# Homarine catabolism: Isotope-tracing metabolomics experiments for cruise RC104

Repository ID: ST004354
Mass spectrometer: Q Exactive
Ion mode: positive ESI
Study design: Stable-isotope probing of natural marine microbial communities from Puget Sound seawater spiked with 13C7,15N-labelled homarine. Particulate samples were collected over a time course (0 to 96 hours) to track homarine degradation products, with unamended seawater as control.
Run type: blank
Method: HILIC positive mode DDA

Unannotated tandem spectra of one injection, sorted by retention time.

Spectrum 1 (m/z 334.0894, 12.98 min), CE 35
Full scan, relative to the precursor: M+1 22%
DOMINANT, over 50%:
288.0577 306.0679
INTERMEDIATE, 10 to 50%:
128.9537 286.0420 310.9022 311.0732 329.0841
MINOR, up to 10%:
103.8657 180.1898 226.8735 270.0474 286.0858 292.8902 294.9686 304.0519 308.8863

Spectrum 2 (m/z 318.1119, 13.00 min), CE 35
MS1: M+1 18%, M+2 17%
DOMINANT, over 50%:
248.0441 290.0904 295.0964 313.1068
INTERMEDIATE, 10 to 50%:
128.9539 254.0339 268.0491 270.0652 272.0443 272.0810 288.0762 292.8620 292.9234 318.1123
MINOR, up to 10%:
62.9824 95.0819 111.9510 226.8770 286.0613 294.9254 312.9376

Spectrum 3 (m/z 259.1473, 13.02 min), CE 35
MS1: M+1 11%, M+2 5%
DOMINANT, over 50%:
212.9765 218.2710 235.9924
INTERMEDIATE, 10 to 50%:
51.9782 56.0389 61.9947 62.9234 113.0193 120.9177 135.8764 144.9276 160.9016 188.2253 230.9338 249.0818

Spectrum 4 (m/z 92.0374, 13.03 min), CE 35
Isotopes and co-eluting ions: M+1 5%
DOMINANT, over 50%:
52.0190
INTERMEDIATE, 10 to 50%:
65.0267
MINOR, up to 10%:
50.0781 79.9657

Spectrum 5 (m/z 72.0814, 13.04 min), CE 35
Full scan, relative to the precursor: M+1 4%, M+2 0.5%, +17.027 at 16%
DOMINANT, over 50%:
72.0815
INTERMEDIATE, 10 to 50%:
55.0550
MINOR, up to 10%:
53.0394 56.0503 57.0581

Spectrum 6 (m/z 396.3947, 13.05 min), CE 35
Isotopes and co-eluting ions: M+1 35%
DOMINANT, over 50%:
128.9536 218.7611 218.7740
INTERMEDIATE, 10 to 50%:
55.0802 59.0611 79.9316 84.9424 122.9656 128.0500 259.2395 280.9016 318.8596 328.8634 351.9712 392.2513

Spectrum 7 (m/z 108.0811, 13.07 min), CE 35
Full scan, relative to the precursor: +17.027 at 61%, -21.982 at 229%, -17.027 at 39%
DOMINANT, over 50%:
108.0812
MINOR, up to 10%:
50.1841 67.0551 73.2785 76.4905 96.3342 104.4813

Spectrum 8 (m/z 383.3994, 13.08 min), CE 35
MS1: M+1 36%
DOMINANT, over 50%:
70.0238 87.9565 197.9664 203.1300 218.9328 226.8790 244.9250 251.8575 352.0892 360.9171

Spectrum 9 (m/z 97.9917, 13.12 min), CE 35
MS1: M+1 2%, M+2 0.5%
DOMINANT, over 50%:
56.9655

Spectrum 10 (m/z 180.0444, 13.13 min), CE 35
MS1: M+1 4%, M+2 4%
DOMINANT, over 50%:
56.9656 116.0022 134.0126
INTERMEDIATE, 10 to 50%:
97.9918 139.0181 152.0231 157.0287
MINOR, up to 10%:
73.0732 90.9957 93.9494 111.9773 122.0970 153.0096 157.1755 174.9848 174.9922 175.9858

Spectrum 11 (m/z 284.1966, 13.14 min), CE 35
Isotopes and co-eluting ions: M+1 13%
DOMINANT, over 50%:
128.9539 144.9277 219.0744
INTERMEDIATE, 10 to 50%:
69.9262 84.9338 172.9586 193.1339 258.9496

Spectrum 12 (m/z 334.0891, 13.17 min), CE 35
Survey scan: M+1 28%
DOMINANT, over 50%:
288.0576 306.0681
INTERMEDIATE, 10 to 50%:
128.9539 310.9027 311.0731
MINOR, up to 10%:
54.0382 64.9228 81.0706 115.8372 163.8414 191.0077 222.9114 270.0475 286.0427 292.8922 308.8843 311.0429 317.2855 324.7355 329.0846

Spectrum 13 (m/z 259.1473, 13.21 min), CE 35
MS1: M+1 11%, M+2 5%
DOMINANT, over 50%:
212.9765 215.7884 215.8017
INTERMEDIATE, 10 to 50%:
73.0445 98.9764 148.9439 152.9887 159.0491 161.1327 217.1589 231.1749 235.2157 235.9925

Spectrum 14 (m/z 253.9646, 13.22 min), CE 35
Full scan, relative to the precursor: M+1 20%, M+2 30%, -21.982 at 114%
DOMINANT, over 50%:
212.9382 230.9489
INTERMEDIATE, 10 to 50%:
128.9536 253.9649
MINOR, up to 10%:
79.8928 131.8421 162.0224 163.0548 164.1197 227.9375

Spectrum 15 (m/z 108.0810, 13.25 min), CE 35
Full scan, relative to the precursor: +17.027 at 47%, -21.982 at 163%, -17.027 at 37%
DOMINANT, over 50%:
108.0812
MINOR, up to 10%:
57.8906 62.0349 64.0033 73.0943 96.0286

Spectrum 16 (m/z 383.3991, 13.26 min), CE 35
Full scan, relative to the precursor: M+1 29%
DOMINANT, over 50%:
193.1339 221.9688
INTERMEDIATE, 10 to 50%:
120.9114 127.1209 128.9537 245.9199 248.7429 252.0981

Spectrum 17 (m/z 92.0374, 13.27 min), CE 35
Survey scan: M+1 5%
DOMINANT, over 50%:
52.0190
INTERMEDIATE, 10 to 50%:
65.0268 92.0374
MINOR, up to 10%:
74.0605 88.1251

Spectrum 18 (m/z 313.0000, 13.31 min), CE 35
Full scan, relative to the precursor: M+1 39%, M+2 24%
DOMINANT, over 50%:
91.0548
INTERMEDIATE, 10 to 50%:
128.9539 149.0236 189.8741 204.9016 286.9064 286.9227 304.9169
MINOR, up to 10%:
60.9090 138.1456

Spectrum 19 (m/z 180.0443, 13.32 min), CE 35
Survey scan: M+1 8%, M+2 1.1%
DOMINANT, over 50%:
56.9655 116.0021 134.0125
INTERMEDIATE, 10 to 50%:
97.9918 139.0181 152.0230 157.0285
MINOR, up to 10%:
62.9824 101.1039 162.0914 174.9846 174.9920

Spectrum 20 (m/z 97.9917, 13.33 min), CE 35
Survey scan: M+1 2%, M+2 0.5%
DOMINANT, over 50%:
56.9656

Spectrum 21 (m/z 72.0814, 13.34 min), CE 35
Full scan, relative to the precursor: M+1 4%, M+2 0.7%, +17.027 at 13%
DOMINANT, over 50%:
72.0815
INTERMEDIATE, 10 to 50%:
55.0550
MINOR, up to 10%:
53.0393 56.0502 57.0581

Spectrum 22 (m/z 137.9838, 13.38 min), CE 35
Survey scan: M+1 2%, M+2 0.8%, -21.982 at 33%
DOMINANT, over 50%:
96.9576
INTERMEDIATE, 10 to 50%:
73.0074 73.0098 92.0224 114.9681

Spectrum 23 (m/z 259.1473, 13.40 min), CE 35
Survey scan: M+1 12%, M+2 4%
DOMINANT, over 50%:
212.9764 216.1458 216.1592
INTERMEDIATE, 10 to 50%:
52.0104 52.9876 53.9075 57.0706 129.0393 134.0099 175.1109 217.1584 235.9921

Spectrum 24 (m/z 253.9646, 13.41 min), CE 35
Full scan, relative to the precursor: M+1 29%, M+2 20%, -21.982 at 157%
DOMINANT, over 50%:
212.9384 230.9489
INTERMEDIATE, 10 to 50%:
128.9535 253.9648
MINOR, up to 10%:
151.9176 199.8550 226.8688

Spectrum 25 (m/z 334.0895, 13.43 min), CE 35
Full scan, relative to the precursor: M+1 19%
DOMINANT, over 50%:
288.0575 306.0681
INTERMEDIATE, 10 to 50%:
128.9537 310.9023 311.0739 329.0848
MINOR, up to 10%:
133.9649 199.8039 216.9850 270.0474 286.0417 301.9969 304.0529

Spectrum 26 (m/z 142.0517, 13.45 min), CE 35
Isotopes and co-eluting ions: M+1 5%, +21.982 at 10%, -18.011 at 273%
DOMINANT, over 50%:
96.0530 113.1077
INTERMEDIATE, 10 to 50%:
51.3834 60.1303 66.6107 67.3970 72.4713 73.2253 90.1589 96.8369 111.2429 116.5914

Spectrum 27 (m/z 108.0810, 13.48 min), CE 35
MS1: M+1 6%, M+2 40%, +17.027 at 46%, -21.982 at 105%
DOMINANT, over 50%:
108.0811
MINOR, up to 10%:
56.9663 100.0055

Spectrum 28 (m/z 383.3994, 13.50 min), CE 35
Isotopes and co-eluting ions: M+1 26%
DOMINANT, over 50%:
217.8734
INTERMEDIATE, 10 to 50%:
79.9366 96.0323 193.1339 302.9637

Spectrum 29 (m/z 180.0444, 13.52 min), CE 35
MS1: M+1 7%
DOMINANT, over 50%:
56.9656 116.0022 134.0126
INTERMEDIATE, 10 to 50%:
97.9918 152.0231 157.0283
MINOR, up to 10%:
62.9825 70.9238 73.0567 73.0798 117.8717 129.0664 139.0180 150.1987 156.9807 174.9848

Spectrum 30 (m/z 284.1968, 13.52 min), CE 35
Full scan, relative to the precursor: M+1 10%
DOMINANT, over 50%:
128.9538 144.9275
INTERMEDIATE, 10 to 50%:
69.9565 69.9590 69.9793 72.8943 72.9666 72.9881 107.1162 172.9588 220.8490 239.1394 258.9493

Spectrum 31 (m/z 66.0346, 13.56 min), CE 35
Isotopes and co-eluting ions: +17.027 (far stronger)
DOMINANT, over 50%:
66.0346
MINOR, up to 10%:
51.3998 51.7792 55.9058

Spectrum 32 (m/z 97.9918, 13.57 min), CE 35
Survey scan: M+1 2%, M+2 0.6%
DOMINANT, over 50%:
56.9656

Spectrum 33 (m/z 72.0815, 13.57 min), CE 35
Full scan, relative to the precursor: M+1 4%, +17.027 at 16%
DOMINANT, over 50%:
72.0815
INTERMEDIATE, 10 to 50%:
55.0551
MINOR, up to 10%:
53.0395 56.0503 57.0581

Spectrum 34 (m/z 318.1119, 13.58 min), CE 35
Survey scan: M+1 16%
DOMINANT, over 50%:
290.0903 295.0958 313.1063
INTERMEDIATE, 10 to 50%:
128.9538 230.0333 248.0438 254.0335 270.0652 272.0439 288.0749 292.8634 292.9226 318.1130
MINOR, up to 10%:
110.0344 138.9187 158.9736 210.8617 270.2781 272.0808 290.1808 294.9238 295.0641 312.9711

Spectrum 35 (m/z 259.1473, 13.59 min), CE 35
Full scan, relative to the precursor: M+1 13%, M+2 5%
DOMINANT, over 50%:
216.1501
INTERMEDIATE, 10 to 50%:
130.0861 144.9273 168.1569 182.0974 190.8767 212.9759 216.9189 217.1578 231.1751 235.9926

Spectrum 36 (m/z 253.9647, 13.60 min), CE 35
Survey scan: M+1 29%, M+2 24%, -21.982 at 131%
DOMINANT, over 50%:
212.9384 230.9489
INTERMEDIATE, 10 to 50%:
128.9536 253.9644
MINOR, up to 10%:
64.9676 65.0765 91.9729 93.0010 100.0436 113.1377 139.0601 149.9205 169.8220 192.2074 206.9739

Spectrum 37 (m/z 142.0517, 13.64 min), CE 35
DOMINANT, over 50%:
96.0530 113.1076
INTERMEDIATE, 10 to 50%:
50.9999 63.0094 63.9913 96.1308 102.9738 122.1065

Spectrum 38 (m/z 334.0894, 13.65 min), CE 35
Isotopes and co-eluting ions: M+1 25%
DOMINANT, over 50%:
288.0576 306.0680
INTERMEDIATE, 10 to 50%:
128.9535 286.0419 310.9014 311.0734 329.0838
MINOR, up to 10%:
200.7820 226.8917 234.9946 246.0100 270.0476 304.0519

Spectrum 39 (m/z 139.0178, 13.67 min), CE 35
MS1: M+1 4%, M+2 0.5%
DOMINANT, over 50%:
56.9656
INTERMEDIATE, 10 to 50%:
116.0023

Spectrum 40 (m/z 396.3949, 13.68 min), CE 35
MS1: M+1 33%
DOMINANT, over 50%:
128.9537
INTERMEDIATE, 10 to 50%:
58.0567 68.9273 112.0331 124.9694 128.0745 176.9939 204.9754 226.8864 280.9025 298.9117 302.8824
